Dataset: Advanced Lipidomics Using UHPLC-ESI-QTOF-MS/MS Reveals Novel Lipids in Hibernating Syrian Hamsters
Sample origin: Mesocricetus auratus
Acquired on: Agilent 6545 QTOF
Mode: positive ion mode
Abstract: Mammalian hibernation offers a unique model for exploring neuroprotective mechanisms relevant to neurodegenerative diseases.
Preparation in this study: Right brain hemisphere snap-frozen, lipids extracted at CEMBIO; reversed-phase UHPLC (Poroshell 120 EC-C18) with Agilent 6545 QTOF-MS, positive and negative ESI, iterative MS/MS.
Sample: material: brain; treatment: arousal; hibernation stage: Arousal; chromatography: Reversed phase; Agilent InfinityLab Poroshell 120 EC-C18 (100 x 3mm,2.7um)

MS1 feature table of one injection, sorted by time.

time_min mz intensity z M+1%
12.36 892.830 9.2e2 1 67
12.36 749.640 9.1e2 - -
12.36 630.602 8.2e2 - -
12.36 835.713 6.2e2 - -
12.38 866.706 2.5e3 - -
12.38 838.735 2.1e3 - -
12.38 445.380 1.3e3 - -
12.38 856.616 1.2e3 - -
12.38 1499.989 9.3e2 - -
12.38 313.024 7.7e2 - -
12.38 894.684 6.9e2 - -
12.38 279.159 6.0e2 - -
12.39 878.705 4.5e3 1 71
12.39 808.618 3.8e3 1 50
12.39 839.708 2.6e3 1 52
12.39 655.598 2.5e3 - -
12.39 830.601 2.2e3 1 51
12.39 834.633 2.1e3 - -
12.39 994.329 1.6e3 1 84
12.39 619.526 1.6e3 - -
12.39 856.720 1.4e3 - -
12.39 614.575 1.3e3 - -
12.39 973.817 9.6e2 - -
12.39 625.518 8.2e2 - -
12.39 410.324 7.9e2 - -
12.39 753.668 6.5e2 - -
12.39 458.326 5.9e2 - -
12.41 823.713 2.2e3 1 69
12.41 1036.356 1.4e3 - -
12.41 623.503 9.9e2 - -
12.41 817.653 8.3e2 - -
12.41 767.434 8.2e2 - -
12.41 958.739 7.7e2 - -
12.41 430.292 7.5e2 - -
12.41 865.791 6.1e2 - -
12.43 955.805 1.7e3 - -
12.43 671.537 1.7e3 - -
12.43 884.707 7.9e2 - -
12.43 716.554 7.7e2 - -
12.43 300.988 7.1e2 - -
